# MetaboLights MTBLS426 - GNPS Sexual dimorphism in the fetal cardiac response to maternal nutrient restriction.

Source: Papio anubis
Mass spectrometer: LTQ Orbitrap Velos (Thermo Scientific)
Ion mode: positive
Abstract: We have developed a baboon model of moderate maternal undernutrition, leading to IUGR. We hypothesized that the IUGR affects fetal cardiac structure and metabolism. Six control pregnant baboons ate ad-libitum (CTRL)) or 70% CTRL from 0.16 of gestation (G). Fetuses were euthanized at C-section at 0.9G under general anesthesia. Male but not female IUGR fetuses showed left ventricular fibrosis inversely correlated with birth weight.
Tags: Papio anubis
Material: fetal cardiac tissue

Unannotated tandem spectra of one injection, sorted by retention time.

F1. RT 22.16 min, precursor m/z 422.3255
264.7101, 13; 268.2567, 17; 281.2082, 10; 295.2415, 19; 308.3197, 15; 323.0627, 12; 362.4300, 43; 363.3669, 48; 377.3688, 37; 380.2528, 13; 384.3733, 14; 386.4340, 16; 404.4982, 100; 405.4168, 84

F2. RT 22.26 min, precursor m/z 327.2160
88.9873, 11; 133.0226, 87; 175.0660, 15; 177.1127, 41; 221.1513, 15; 239.1707, 27; 251.1076, 83; 267.1989, 40; 269.3119, 12; 283.2071, 18; 285.2267, 14; 292.3556, 13; 309.2907, 100; 310.2809, 12

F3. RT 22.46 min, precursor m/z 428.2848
95.0834, 2; 124.8454, 1; 166.9708, 1; 265.2522, 2; 266.2545, 2; 270.1764, 2; 298.2081, 1; 309.2786, 78; 367.2811, 2; 368.2876, 12; 369.2930, 4; 370.1616, 4; 393.2047, 1; 428.2838, 100

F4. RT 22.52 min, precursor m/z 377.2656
123.1340, 7; 152.0851, 6; 195.1230, 34; 281.3493, 13; 299.3394, 7; 301.1673, 5; 318.3369, 10; 319.2893, 18; 321.0157, 16; 331.2864, 13; 335.0109, 10; 345.3224, 7; 359.2917, 100; 361.2832, 22

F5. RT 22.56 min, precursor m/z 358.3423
131.9793, 18; 229.7722, 25; 246.0691, 12; 266.2954, 13; 300.3609, 31; 301.2727, 15; 314.2496, 21; 316.1840, 20; 322.1428, 30; 323.2639, 16; 328.2961, 35; 340.3899, 44; 341.2682, 100; 349.8006, 22

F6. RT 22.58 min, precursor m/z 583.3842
203.0961, 2; 219.0991, 100; 303.1797, 41; 321.1379, 3; 454.2026, 2; 470.1747, 2; 510.1878, 2; 525.5095, 4; 526.2639, 14; 527.2512, 61; 528.2550, 4; 565.3372, 5; 566.5309, 2; 583.3849, 3

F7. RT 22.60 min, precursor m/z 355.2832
163.1496, 8; 240.9203, 14; 263.3204, 34; 265.2060, 8; 267.1407, 14; 281.2709, 10; 285.3463, 12; 296.2449, 24; 299.3296, 9; 309.3274, 13; 325.3272, 18; 333.8727, 18; 337.3783, 100; 338.3232, 30

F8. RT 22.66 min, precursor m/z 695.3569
183.9911, 100; 206.0295, 12; 509.2729, 12; 554.6312, 14; 560.1326, 15; 635.6707, 15; 644.5010, 13; 645.8482, 12; 662.6343, 26; 670.9928, 19; 673.6935, 12; 676.9237, 17; 677.7610, 47; 678.7850, 15

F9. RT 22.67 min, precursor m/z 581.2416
147.1172, 6; 189.1643, 2; 239.0473, 7; 295.1102, 4; 337.0245, 34; 338.0279, 2; 393.0874, 49; 394.0906, 5; 413.0555, 1; 469.1186, 24; 470.1222, 4; 525.1811, 100; 526.1848, 18; 581.2440, 98

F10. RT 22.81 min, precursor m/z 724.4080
184.0164, 8; 273.8240, 4; 361.3940, 19; 364.2787, 100; 583.6459, 12; 599.7278, 5; 637.6414, 12; 664.6699, 8; 665.5595, 7; 673.7236, 4; 674.5788, 4; 706.6497, 40; 707.6791, 11; 714.6586, 6

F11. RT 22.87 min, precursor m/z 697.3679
92.0983, 6; 180.0653, 6; 184.0730, 51; 216.0786, 8; 235.9203, 6; 300.3493, 7; 369.1617, 6; 437.9817, 6; 511.5644, 7; 525.1770, 25; 581.2418, 100; 616.2691, 8; 637.3026, 24; 660.4661, 8

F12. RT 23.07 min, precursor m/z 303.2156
149.1971, 5; 165.1045, 7; 183.1709, 6; 187.2073, 14; 193.2414, 5; 225.1765, 8; 240.2777, 12; 243.1973, 27; 245.2237, 10; 257.2312, 16; 261.1630, 15; 262.0333, 6; 282.1726, 5; 285.3288, 100

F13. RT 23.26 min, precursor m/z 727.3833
98.8549, 8; 138.1175, 7; 184.0732, 86; 185.0766, 11; 277.1444, 7; 313.2286, 7; 326.1745, 7; 369.1807, 30; 557.1991, 19; 574.0591, 7; 613.2672, 77; 669.3307, 100; 691.4369, 17; 727.3809, 10

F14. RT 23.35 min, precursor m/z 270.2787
71.9949, 15; 140.1599, 16; 158.8703, 9; 167.0273, 19; 172.1931, 11; 185.1832, 12; 206.2591, 16; 210.1665, 9; 210.7733, 23; 228.2001, 11; 229.0768, 9; 234.1762, 42; 252.3012, 100; 253.2390, 32

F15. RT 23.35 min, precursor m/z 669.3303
147.1167, 4; 181.0260, 60; 189.0311, 11; 227.0467, 11; 241.0623, 4; 245.0937, 13; 257.0574, 5; 283.1092, 19; 313.1198, 53; 369.1825, 100; 501.1439, 6; 557.2057, 37; 613.2683, 27; 669.3303, 5

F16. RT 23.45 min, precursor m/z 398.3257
225.1595, 7; 282.1653, 7; 289.2878, 9; 299.2762, 17; 309.3794, 100; 310.3289, 7; 316.0254, 7; 323.3264, 6; 338.2246, 7; 339.2693, 19; 362.0842, 7; 380.3297, 34; 381.3776, 17; 390.3766, 7

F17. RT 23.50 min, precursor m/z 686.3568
184.0712, 43; 431.2022, 14; 459.3971, 21; 545.5024, 65; 588.5696, 16; 626.4413, 29; 627.4045, 47; 628.4414, 13; 643.4888, 25; 654.4750, 16; 668.5461, 66; 669.4587, 100; 670.6903, 14; 676.8246, 15

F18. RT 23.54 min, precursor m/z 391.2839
113.0025, 25; 133.0860, 5; 148.9540, 100; 166.9767, 21; 195.0199, 95; 205.2280, 3; 251.1139, 12; 261.1848, 11; 275.1804, 3; 279.1084, 99; 289.2256, 3; 331.2445, 4; 373.2332, 23; 380.1223, 5

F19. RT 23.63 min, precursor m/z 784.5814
183.9843, 72; 309.3013, 89; 335.3136, 4; 353.3430, 10; 441.4985, 3; 485.3184, 5; 643.6993, 3; 723.7213, 5; 724.6430, 2; 725.6999, 8; 749.7260, 2; 752.5582, 3; 766.6224, 13; 767.6404, 100

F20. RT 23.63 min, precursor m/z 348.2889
110.9860, 4; 111.8487, 3; 115.9930, 3; 136.0616, 65; 258.8116, 3; 348.2871, 100

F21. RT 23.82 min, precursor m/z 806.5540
183.9577, 47; 623.5459, 6; 636.4813, 10; 650.5302, 18; 665.6003, 3; 688.4853, 4; 690.5820, 4; 702.6472, 31; 746.5482, 5; 747.6385, 17; 752.6909, 3; 770.6461, 18; 788.5972, 100; 789.5491, 3

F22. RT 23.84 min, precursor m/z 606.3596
184.0217, 17; 265.2735, 9; 321.9825, 21; 364.2740, 18; 465.4683, 34; 490.4473, 6; 516.4432, 8; 546.4594, 100; 547.4345, 29; 548.5629, 16; 563.4982, 11; 564.4074, 11; 588.4185, 55; 589.6313, 6

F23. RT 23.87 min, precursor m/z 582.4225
104.1067, 64; 184.0729, 19; 260.0309, 9; 283.2623, 6; 337.0246, 13; 338.0274, 10; 341.3035, 24; 393.0860, 17; 394.0873, 27; 440.3475, 6; 441.3493, 25; 470.1220, 24; 525.1770, 18; 526.1827, 100

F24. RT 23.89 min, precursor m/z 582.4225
284.0666, 4; 341.3982, 11; 382.4179, 4; 439.4394, 6; 440.5283, 7; 441.4302, 41; 482.5233, 5; 524.4560, 100; 525.3353, 10; 526.3413, 68; 527.3737, 5; 538.0402, 3; 564.5063, 22; 565.5220, 3

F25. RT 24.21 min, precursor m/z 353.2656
109.1122, 33; 123.1272, 18; 151.1040, 25; 165.1773, 22; 179.0548, 22; 191.0562, 21; 243.2063, 18; 261.2135, 18; 295.2548, 20; 300.3269, 28; 317.3720, 40; 318.3055, 40; 335.3258, 100; 336.3510, 76

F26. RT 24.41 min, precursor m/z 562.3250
296.2527, 6; 341.3531, 88; 390.4689, 4; 395.4466, 5; 486.4319, 5; 502.6821, 14; 503.3862, 100; 504.4673, 6; 506.5422, 12; 526.4769, 4; 541.0836, 4; 543.7556, 4; 544.6611, 20; 545.6331, 6

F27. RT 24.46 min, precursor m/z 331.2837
98.9838, 100; 100.9214, 34; 119.1317, 35; 243.0248, 41; 257.2773, 44; 262.1075, 34

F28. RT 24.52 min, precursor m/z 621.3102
184.0910, 6; 392.3799, 3; 393.4473, 3; 415.2741, 2; 467.4763, 2; 480.5427, 4; 523.5215, 3; 547.5017, 4; 565.3783, 100; 566.4177, 19; 577.2062, 2; 599.6963, 3; 602.7070, 5; 603.6038, 7

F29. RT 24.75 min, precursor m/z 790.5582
184.0277, 11; 550.4171, 2; 605.6852, 100; 634.5851, 1; 649.6526, 9; 730.6436, 1; 731.7480, 1; 732.5486, 1; 747.7073, 2; 754.7756, 17; 772.6798, 71; 773.4407, 4

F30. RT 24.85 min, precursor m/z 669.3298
181.0260, 17; 227.0469, 2; 245.0936, 7; 257.0568, 2; 283.1093, 11; 313.1198, 27; 339.1715, 3; 353.1877, 2; 369.1825, 100; 383.1977, 3; 501.1438, 4; 557.2056, 54; 613.2678, 93; 669.3313, 46

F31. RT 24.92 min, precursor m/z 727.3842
184.0921, 34; 365.3142, 32; 579.9409, 32; 589.2175, 26; 606.4661, 23; 653.6082, 30; 667.6155, 27; 668.6889, 51; 669.6302, 100; 677.5689, 30; 684.3273, 24; 691.5776, 68; 709.6439, 72; 710.4849, 31

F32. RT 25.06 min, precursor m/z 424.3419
95.0420, 3; 126.8751, 3; 128.9529, 6; 136.0754, 3; 299.3233, 3; 365.1936, 11; 424.3427, 100

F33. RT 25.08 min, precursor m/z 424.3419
220.2368, 6; 245.2856, 7; 301.2913, 7; 321.2477, 6; 337.3054, 10; 338.3333, 6; 351.9255, 6; 364.3385, 16; 365.3976, 16; 379.3573, 17; 383.2921, 13; 406.4414, 55; 407.3734, 100; 415.3256, 9

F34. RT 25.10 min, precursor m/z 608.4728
184.0685, 2; 309.3428, 40; 341.3752, 21; 392.4441, 7; 441.5383, 1; 449.4324, 5; 466.5464, 2; 467.4655, 25; 482.4195, 2; 590.4832, 15; 591.5553, 100; 592.5256, 1

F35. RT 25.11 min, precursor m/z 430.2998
144.1017, 5; 145.1049, 4; 268.2716, 10; 369.3000, 10; 370.3031, 83; 371.3056, 24; 430.3005, 100

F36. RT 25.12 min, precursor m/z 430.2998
144.1819, 1; 267.2602, 4; 268.2725, 9; 311.3596, 3; 321.0423, 1; 369.4242, 14; 370.3997, 100; 371.3774, 27; 372.4364, 1; 412.4585, 1; 413.3539, 1

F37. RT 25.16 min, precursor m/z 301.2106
114.9692, 6; 149.1199, 10; 155.1300, 8; 199.1964, 5; 227.2379, 12; 231.2693, 5; 241.2532, 21; 245.2699, 13; 255.2427, 32; 261.2978, 13; 269.2005, 12; 283.3131, 100; 284.3362, 11; 285.2985, 15

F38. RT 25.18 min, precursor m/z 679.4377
184.0107, 41; 185.0305, 7; 301.2337, 7; 367.1421, 6; 423.2530, 84; 424.2863, 13; 491.4092, 99; 492.4974, 17; 505.4141, 100; 506.4708, 29; 619.5256, 11; 647.4789, 6; 661.3697, 18; 662.5836, 7

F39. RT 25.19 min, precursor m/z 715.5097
184.0731, 100; 185.0769, 9; 305.2612, 7; 313.1211, 11; 369.1828, 16; 370.1831, 18; 417.4632, 6; 546.2527, 7; 557.1998, 8; 558.2083, 23; 613.2643, 10; 614.2712, 68; 670.3330, 50; 676.8025, 6

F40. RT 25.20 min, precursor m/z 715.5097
183.9495, 6; 459.2259, 7; 586.7737, 5; 613.3121, 6; 614.3885, 14; 639.6491, 6; 655.3723, 16; 656.4659, 10; 657.4182, 16; 664.4863, 4; 669.4685, 9; 670.4964, 100; 697.5814, 14; 698.5381, 9

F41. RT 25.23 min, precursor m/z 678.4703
184.0059, 100; 301.2896, 9; 422.3335, 4; 423.2701, 32; 491.3816, 55; 505.4642, 78; 537.4899, 7; 618.7112, 18; 619.5900, 5; 620.8364, 6; 636.5107, 4; 646.6816, 6; 660.6418, 13; 661.5448, 13

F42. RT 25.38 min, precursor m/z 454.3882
241.1792, 12; 255.2590, 16; 269.2462, 25; 275.3151, 13; 283.2995, 31; 293.3279, 36; 297.3100, 16; 311.2818, 28; 325.3064, 29; 339.3673, 19; 395.4327, 100; 396.4323, 11; 436.3640, 29; 437.4650, 37

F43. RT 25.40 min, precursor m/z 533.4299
264.1072, 48; 265.1925, 27; 267.2083, 20; 457.3277, 22; 473.4911, 48; 474.5624, 26; 489.4562, 23; 497.5900, 20; 503.5559, 23; 506.2385, 22; 515.4696, 100; 516.5453, 41; 522.6329, 27; 525.2375, 58

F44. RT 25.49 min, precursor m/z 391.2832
113.0287, 26; 148.9628, 98; 167.0269, 33; 247.0918, 3; 249.2558, 3; 251.1340, 3; 261.1712, 8; 279.1471, 100; 285.2767, 4; 291.2540, 6; 331.1879, 5; 345.4280, 6; 373.3695, 30; 374.2644, 3

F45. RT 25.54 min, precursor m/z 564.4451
309.2840, 29; 392.3261, 14; 441.4578, 1; 546.4979, 8; 547.4796, 100

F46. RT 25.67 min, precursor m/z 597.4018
219.1742, 100; 261.1242, 4; 281.2148, 3; 297.2748, 3; 298.2778, 4; 299.2229, 5; 301.2114, 21; 317.2353, 5; 340.2511, 6; 341.2475, 12; 358.2646, 6; 359.2580, 21; 488.1376, 3; 499.3539, 8

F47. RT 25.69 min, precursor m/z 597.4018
203.2581, 4; 219.1636, 100; 340.3714, 4; 341.2693, 14; 359.3779, 7; 499.5073, 4; 524.4289, 4; 537.5175, 32; 538.4391, 2; 539.4952, 3; 555.5201, 12; 579.3467, 11; 580.5662, 16; 588.6221, 2

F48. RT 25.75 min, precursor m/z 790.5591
184.0461, 22; 185.0568, 2; 532.5212, 2; 550.4602, 11; 605.7041, 100; 606.4302, 2; 649.5516, 6; 718.6050, 2; 731.6846, 3; 747.5988, 5; 754.6904, 17; 772.1085, 8; 772.7242, 81; 773.6916, 3

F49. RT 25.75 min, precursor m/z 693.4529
184.0730, 10; 185.0770, 1; 211.0941, 6; 227.1274, 4; 249.1089, 1; 381.1746, 2; 437.2141, 12; 483.3677, 4; 505.3489, 21; 506.3475, 1; 523.3399, 1; 633.4123, 1; 650.6497, 1; 693.4541, 100

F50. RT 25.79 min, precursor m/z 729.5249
183.9922, 100; 508.3364, 27; 588.6074, 31; 601.2073, 54; 605.7740, 32; 612.2890, 28; 653.1717, 35; 658.7070, 27; 669.5918, 34; 670.6016, 45; 671.5284, 37; 693.1663, 44; 699.5325, 33; 711.7051, 94

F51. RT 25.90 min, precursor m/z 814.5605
183.9858, 21; 574.2919, 2; 629.6187, 12; 673.6122, 4; 674.6106, 2; 714.6291, 1; 754.4559, 2; 755.5945, 6; 756.5020, 2; 760.7300, 2; 771.5560, 1; 778.5928, 5; 796.5936, 100; 797.6317, 4

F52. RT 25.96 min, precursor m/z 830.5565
183.9827, 27; 462.3851, 3; 478.4033, 2; 548.3964, 2; 590.3985, 5; 653.6182, 3; 672.5261, 5; 689.5733, 7; 771.6481, 7; 776.7222, 3; 794.6577, 28; 796.8115, 4; 812.7162, 100; 813.7604, 2

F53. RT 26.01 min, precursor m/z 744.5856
184.0019, 42; 184.9800, 2; 313.2661, 4; 503.5397, 3; 504.5533, 2; 603.7220, 23; 618.6426, 2; 621.6793, 2; 683.6596, 3; 684.4454, 3; 685.5206, 7; 712.4933, 2; 726.6790, 9; 727.6575, 100

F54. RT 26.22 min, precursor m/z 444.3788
149.0920, 23; 177.0858, 38; 315.2007, 28; 325.3758, 35; 355.3787, 40; 379.0608, 37; 386.4171, 40; 387.2788, 23; 399.4747, 22; 409.3533, 47; 425.4253, 31; 426.5107, 67; 427.3838, 100; 429.1129, 37

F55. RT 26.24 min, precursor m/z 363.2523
99.1090, 67; 149.1053, 26; 195.1259, 18; 221.0399, 17; 247.2068, 100; 257.2673, 14; 265.1946, 35; 280.8592, 14; 287.2049, 14; 304.2718, 14; 305.2559, 85; 323.3700, 46; 345.4225, 52; 351.0709, 18

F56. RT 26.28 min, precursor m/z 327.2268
133.1004, 26; 174.9741, 15; 177.1922, 16; 197.0584, 22; 225.1532, 11; 239.2498, 31; 250.9971, 100; 253.1424, 21; 267.1057, 40; 281.3149, 34; 285.1613, 20; 299.3093, 27; 309.1965, 75; 310.2728, 10

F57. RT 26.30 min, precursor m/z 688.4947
184.0459, 25; 397.3037, 51; 406.3849, 3; 415.2255, 44; 483.4887, 24; 547.5212, 3; 614.5558, 3; 627.3712, 4; 629.4781, 6; 652.5855, 3; 653.5589, 56; 669.8265, 7; 670.6147, 24; 671.5391, 100

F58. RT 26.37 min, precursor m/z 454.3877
255.3011, 14; 269.2711, 19; 275.2812, 17; 283.2888, 21; 284.2749, 10; 293.2958, 31; 297.3154, 33; 311.2495, 25; 325.2981, 28; 339.3667, 14; 395.3596, 100; 396.3538, 18; 436.4629, 28; 437.4449, 40

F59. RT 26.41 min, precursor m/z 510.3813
104.1068, 100; 105.1101, 23; 124.9998, 16; 167.9797, 19; 181.0261, 30; 182.0293, 7; 184.0732, 50; 185.0768, 13; 240.0996, 32; 241.1030, 17; 242.1048, 3; 449.2401, 31; 467.2507, 3; 510.3820, 83

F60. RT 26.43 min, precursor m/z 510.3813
124.9917, 2; 167.9489, 8; 180.9281, 13; 182.0260, 3; 184.0692, 8; 240.0430, 13; 241.1651, 9; 242.1062, 4; 449.2767, 100; 450.3866, 11; 479.6532, 3; 491.6917, 3; 492.4860, 8; 493.5345, 11

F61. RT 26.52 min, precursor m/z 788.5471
183.9935, 49; 184.9537, 2; 364.3535, 2; 603.6144, 15; 611.6491, 2; 629.5477, 2; 647.5992, 4; 688.5384, 6; 728.6309, 2; 729.5615, 6; 752.5936, 5; 769.6715, 2; 770.6608, 100; 771.6579, 2

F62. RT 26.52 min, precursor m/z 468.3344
140.9630, 1; 294.3152, 58; 295.3186, 46; 296.3220, 100; 312.3257, 20; 313.3293, 19; 314.3323, 47; 392.2929, 2; 393.2957, 5; 394.2977, 19; 448.3193, 2; 449.3236, 4; 450.3246, 48; 468.3348, 54

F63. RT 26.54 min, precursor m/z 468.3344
296.3462, 3; 312.3382, 11; 313.3442, 11; 314.3434, 21; 424.3351, 1; 425.3289, 4; 448.3760, 4; 449.3687, 36; 450.3563, 100; 451.3941, 4

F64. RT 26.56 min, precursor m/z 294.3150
136.9926, 20; 180.2192, 21; 221.2294, 17; 223.2587, 11; 231.1609, 20; 233.2774, 17; 234.1908, 38; 235.1504, 28; 252.2188, 41; 259.2591, 11; 262.3192, 25; 266.8092, 23; 276.2983, 100; 277.2258, 90

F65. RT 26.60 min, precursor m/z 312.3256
97.1103, 11; 183.0233, 9; 192.1605, 12; 200.2120, 22; 225.1906, 11; 226.0682, 12; 248.1696, 18; 253.1326, 16; 266.7007, 14; 268.1050, 11; 271.0422, 13; 276.1115, 9; 294.2821, 100; 295.2752, 59

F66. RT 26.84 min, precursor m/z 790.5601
184.0069, 20; 184.8584, 2; 550.4279, 3; 605.6384, 100; 631.7463, 2; 649.5941, 9; 667.3046, 3; 690.6422, 2; 730.7198, 4; 731.6128, 5; 747.6751, 4; 754.7668, 8; 772.6625, 58; 773.5180, 3

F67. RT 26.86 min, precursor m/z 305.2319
123.0843, 12; 135.0321, 31; 163.1395, 10; 185.9045, 22; 191.1097, 21; 245.0382, 29; 247.2473, 12; 259.2284, 27; 261.0986, 11; 261.7566, 14; 263.0684, 100; 271.2513, 13; 274.7789, 28; 287.3127, 67

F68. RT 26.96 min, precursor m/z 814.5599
184.0054, 21; 532.4404, 1; 574.4445, 3; 629.7661, 9; 673.7012, 3; 674.5689, 8; 714.6445, 14; 754.8068, 3; 755.7517, 6; 760.7566, 1; 771.7404, 1; 778.7266, 7; 796.6883, 100; 797.8279, 3

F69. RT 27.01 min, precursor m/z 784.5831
184.0057, 100; 599.7866, 3; 643.4058, 5; 686.6562, 2; 697.5977, 2; 699.2941, 2; 724.8281, 6; 725.7355, 21; 726.6636, 2; 742.1956, 3; 748.7875, 3; 766.6404, 13; 767.5641, 5; 784.5876, 4

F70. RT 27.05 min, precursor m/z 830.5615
184.0353, 19; 311.3059, 96; 355.3496, 6; 443.4595, 7; 590.5130, 4; 674.7103, 4; 689.7296, 10; 690.7154, 4; 730.7682, 5; 771.6054, 12; 794.6891, 19; 796.7057, 7; 812.6893, 96; 813.7422, 100

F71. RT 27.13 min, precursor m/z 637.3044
337.1478, 12; 363.1724, 4; 377.8709, 4; 393.2103, 33; 413.1243, 5; 449.2636, 5; 469.2505, 6; 496.5923, 4; 502.9461, 16; 525.3408, 16; 581.3566, 90; 619.5910, 14; 620.7507, 4; 629.1124, 100

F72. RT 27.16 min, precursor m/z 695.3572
184.1427, 59; 571.5750, 33; 591.2991, 34; 597.7474, 33; 610.5480, 37; 618.3944, 32; 635.4694, 60; 637.5244, 100; 639.4003, 32; 658.8770, 27; 673.1099, 38; 677.6088, 99; 678.4797, 40; 686.9457, 41

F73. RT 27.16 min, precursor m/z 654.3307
155.8682, 2; 184.0724, 3; 281.1318, 2; 318.9452, 2; 367.2024, 4; 368.2097, 4; 393.0857, 10; 471.3720, 2; 525.4638, 2; 542.2222, 2; 597.2738, 3; 598.2770, 21; 637.3051, 36; 654.3385, 100

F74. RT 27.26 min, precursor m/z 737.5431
184.0357, 29; 225.1245, 4; 449.3612, 15; 453.4127, 3; 467.3694, 100; 481.5438, 3; 495.4240, 5; 611.6382, 4; 677.5694, 3; 679.5477, 3; 701.5589, 3; 705.6172, 3; 716.1077, 3; 719.6845, 60

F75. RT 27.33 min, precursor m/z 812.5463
183.9659, 30; 572.4426, 4; 627.6555, 43; 629.6450, 5; 653.4853, 4; 671.6009, 23; 725.5388, 7; 751.5153, 4; 752.6503, 5; 753.5588, 42; 768.6551, 4; 776.6346, 10; 794.5641, 100; 795.5601, 6

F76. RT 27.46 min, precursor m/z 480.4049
207.1398, 15; 240.1434, 13; 241.1839, 14; 301.3618, 21; 311.2898, 16; 319.3910, 21; 337.3271, 18; 339.3598, 20; 420.3701, 19; 421.4667, 17; 444.6800, 16; 462.4456, 100; 463.4109, 68; 471.9462, 20

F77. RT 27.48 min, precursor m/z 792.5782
184.0237, 9; 432.3062, 1; 552.5107, 1; 605.7501, 2; 606.7269, 2; 607.7373, 13; 651.6939, 19; 669.6755, 1; 733.6729, 2; 749.6459, 3; 756.6581, 22; 757.4743, 1; 774.7341, 100; 775.6898, 2

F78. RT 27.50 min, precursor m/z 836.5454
184.0179, 12; 341.3613, 3; 651.6381, 100; 652.4830, 3; 653.7260, 10; 695.7031, 5; 718.8084, 3; 776.1745, 6; 777.6243, 88; 778.6427, 4; 793.6170, 8; 800.6631, 9; 804.8722, 3; 818.6514, 47

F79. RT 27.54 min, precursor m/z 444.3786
184.1134, 41; 188.1452, 34; 286.2782, 39; 331.3159, 55; 384.2211, 100; 385.2816, 62; 386.1464, 31; 401.3581, 35; 402.4467, 86; 408.0434, 43; 414.2671, 46; 416.7393, 29; 427.4879, 86; 429.1688, 31

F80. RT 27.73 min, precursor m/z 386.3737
102.0878, 13; 225.2442, 10; 259.3065, 17; 297.3371, 23; 325.3750, 33; 326.3199, 27; 328.2470, 21; 343.1469, 14; 344.1564, 46; 351.0699, 22; 356.7335, 30; 358.3477, 13; 368.4462, 100; 369.3760, 81

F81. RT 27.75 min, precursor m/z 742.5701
183.9874, 15; 309.2705, 1; 311.2936, 79; 355.3771, 2; 443.4070, 5; 487.4700, 1; 502.4535, 1; 601.6483, 1; 683.6367, 2; 724.3873, 2; 725.5828, 100

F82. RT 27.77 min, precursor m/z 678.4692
183.9928, 100; 185.1167, 1; 335.3865, 2; 394.3857, 2; 524.4933, 3; 537.8124, 2; 549.7495, 2; 618.5126, 3; 620.8508, 3; 634.5319, 1; 646.5984, 2; 656.9713, 2; 660.6023, 10; 661.6038, 12

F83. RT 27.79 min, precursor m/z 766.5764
183.9613, 100; 480.3237, 4; 501.8403, 5; 512.4798, 4; 526.4283, 7; 583.5916, 3; 603.4587, 4; 625.5862, 21; 706.7399, 6; 707.6329, 57; 708.5051, 5; 723.2756, 8; 748.7419, 16; 749.6782, 7

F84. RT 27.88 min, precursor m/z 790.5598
184.0089, 25; 185.0591, 2; 550.4718, 2; 605.6317, 64; 649.6449, 6; 660.5697, 2; 667.7308, 1; 690.5947, 3; 730.6093, 1; 731.6323, 9; 733.9953, 2; 747.5674, 6; 754.7414, 5; 772.6924, 100

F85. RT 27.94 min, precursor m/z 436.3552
124.9975, 50; 184.0135, 64; 229.9155, 13; 297.0568, 11; 307.2912, 15; 354.3756, 15; 376.3715, 13; 377.2221, 22; 391.3446, 90; 400.2439, 14; 406.3626, 13; 406.9856, 11; 418.3484, 100; 419.3788, 69

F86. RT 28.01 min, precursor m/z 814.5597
184.0299, 32; 574.4001, 15; 628.6727, 2; 629.7249, 12; 655.6239, 2; 656.5147, 3; 673.8997, 11; 674.5779, 15; 714.6132, 29; 754.5821, 5; 755.6635, 14; 778.6992, 16; 796.6062, 100; 797.7685, 3

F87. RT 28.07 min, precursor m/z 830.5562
184.0266, 25; 341.4044, 4; 496.3315, 5; 653.7638, 5; 671.6929, 7; 674.5810, 28; 689.6290, 16; 690.5801, 15; 742.6116, 20; 771.6439, 12; 794.7066, 27; 796.7199, 6; 798.9385, 3; 812.6913, 100

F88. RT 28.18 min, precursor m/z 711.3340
184.1243, 50; 369.2191, 29; 523.8057, 22; 570.6226, 26; 579.3376, 23; 612.6925, 33; 613.7190, 22; 651.6603, 85; 652.6486, 50; 653.5954, 100; 655.4962, 49; 675.0490, 39; 693.2651, 84; 702.2101, 24

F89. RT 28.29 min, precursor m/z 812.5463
183.9394, 40; 572.4163, 4; 627.6552, 24; 629.5753, 4; 653.6818, 6; 671.5903, 15; 725.7176, 4; 752.7053, 4; 753.5588, 35; 754.5171, 7; 776.6349, 8; 777.7927, 3; 794.6240, 100; 795.7600, 5

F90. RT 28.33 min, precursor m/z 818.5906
184.0446, 7; 578.4618, 1; 633.6815, 19; 677.7242, 3; 759.6006, 2; 774.5751, 2; 775.6243, 1; 782.7482, 16; 800.6956, 100; 801.5069, 2

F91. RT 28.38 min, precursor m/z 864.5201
121.0645, 6; 155.0097, 5; 163.0751, 15; 184.0730, 100; 185.0760, 5; 195.7858, 5; 248.1287, 6; 341.3044, 39; 395.3177, 16; 533.3807, 10; 563.3979, 14; 565.6263, 5; 633.8242, 5; 681.5070, 5
